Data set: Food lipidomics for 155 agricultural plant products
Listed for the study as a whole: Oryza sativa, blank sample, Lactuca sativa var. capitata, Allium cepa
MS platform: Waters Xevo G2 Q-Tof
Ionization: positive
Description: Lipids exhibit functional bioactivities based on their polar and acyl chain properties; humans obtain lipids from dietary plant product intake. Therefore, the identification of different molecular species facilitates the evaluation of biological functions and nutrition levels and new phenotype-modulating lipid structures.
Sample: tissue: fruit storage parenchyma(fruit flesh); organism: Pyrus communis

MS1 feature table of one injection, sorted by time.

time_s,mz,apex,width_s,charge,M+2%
295,169.132,3.4e2,3,-,-
295,151.125,3.1e2,3,-,-
296,207.158,2.6e2,3,-,-
296,217.105,2.3e2,4,-,-
296,772.591,4.5e2,5,-,-
296,791.623,4.2e2,3,-,-
297,137.109,4.1e2,3,-,-
297,151.121,4.0e2,5,-,-
297,338.342,3.5e2,9,-,-
297,717.533,2.8e2,6,-,-
297,798.654,8.5e2,4,-,-
297,693.440,5.4e2,7,-,-
297,427.381,4.8e2,3,-,-
298,690.494,5.2e2,4,-,-
298,815.645,4.0e2,5,-,-
298,820.622,3.4e2,5,-,-
298,762.586,6.3e2,4,-,-
298,780.629,4.2e2,4,1,-
298,519.473,3.8e2,5,-,-
299,762.606,5.6e2,4,-,-
299,111.095,3.0e2,7,-,-
299,622.526,2.3e2,4,-,-
299,169.131,4.9e2,3,-,-
299,125.108,3.9e2,8,-,-
300,697.483,4.8e2,7,-,-
300,188.962,4.6e2,6,-,-
300,671.465,3.0e2,3,-,-
300,711.472,2.5e2,8,-,-
300,844.609,3.7e2,12,-,-
300,129.103,3.2e2,21,-,-
300,868.640,2.7e2,5,-,-
301,801.629,3.0e2,4,-,-
302,710.485,7.3e2,11,-,-
302,773.536,6.4e2,6,-,-
302,775.599,4.3e2,4,-,-
302,801.610,4.2e2,6,-,-
303,681.580,7.8e2,5,-,-
304,666.581,7.9e2,8,-,-
304,785.600,7.1e2,11,-,-
304,1343.935,6.6e2,4,-,-
304,762.580,4.9e2,10,-,-
304,715.507,4.2e2,13,-,-
304,183.152,3.8e2,6,-,-
304,427.387,3.5e2,7,-,-
304,759.501,3.4e2,4,-,-
304,794.557,3.2e2,5,-,-
305,726.628,7.1e2,5,-,-
305,699.406,3.8e2,4,-,-
306,171.152,6.9e2,4,-,-
306,737.519,4.6e2,6,-,-
306,167.038,3.3e2,11,-,-
306,183.147,2.9e2,10,-,-
306,727.615,2.7e2,5,-,-
307,908.514,4.7e2,5,-,-
307,209.082,3.3e2,2,-,-
307,909.533,2.4e2,6,-,-
308,677.577,8.5e2,6,-,-
308,693.437,7.5e2,4,1,-
308,997.687,4.9e2,5,-,-
308,728.416,4.5e2,4,-,-
308,802.648,4.2e2,4,-,-
308,207.160,3.5e2,8,-,-
308,338.340,3.2e2,10,-,-
308,689.483,3.1e2,4,-,-
309,657.487,6.6e2,4,-,-
309,665.597,4.8e2,4,-,-
309,149.028,4.1e2,6,-,-
309,657.504,3.6e2,6,-,-
309,998.672,3.1e2,5,-,-
309,697.483,2.8e2,5,-,-
310,707.611,5.0e2,5,-,-
310,752.634,4.9e2,5,1,-
310,599.507,3.4e2,8,-,-
311,251.186,3.5e2,4,-,-
311,671.466,3.2e2,2,-,-
312,654.590,5.8e2,3,-,-
312,338.344,3.2e2,6,-,-
312,886.556,6.7e2,4,1,-
312,712.476,3.1e2,2,-,-
312,706.595,8.4e2,7,-,-
312,813.672,6.7e2,2,-,-
312,654.601,6.6e2,2,-,-
312,693.456,4.3e2,12,-,-
312,643.521,2.8e2,5,-,-
312,759.583,8.4e2,2,-,-
312,171.149,5.2e2,8,-,-
312,800.608,3.4e2,1,-,-
312,679.626,3.3e2,3,-,-
313,834.649,5.9e2,3,-,-
313,794.654,4.2e2,3,1,-
313,711.477,3.5e2,4,-,-
313,817.595,2.4e2,2,-,-
313,832.696,3.8e2,2,-,-
313,710.498,5.7e2,2,-,-
313,392.289,3.6e2,2,-,-
313,657.477,2.7e2,2,-,-
313,602.511,7.9e2,2,1,-
313,149.929,7.4e2,5,-,-
313,719.476,2.9e2,2,-,-
314,183.151,4.4e2,8,-,-
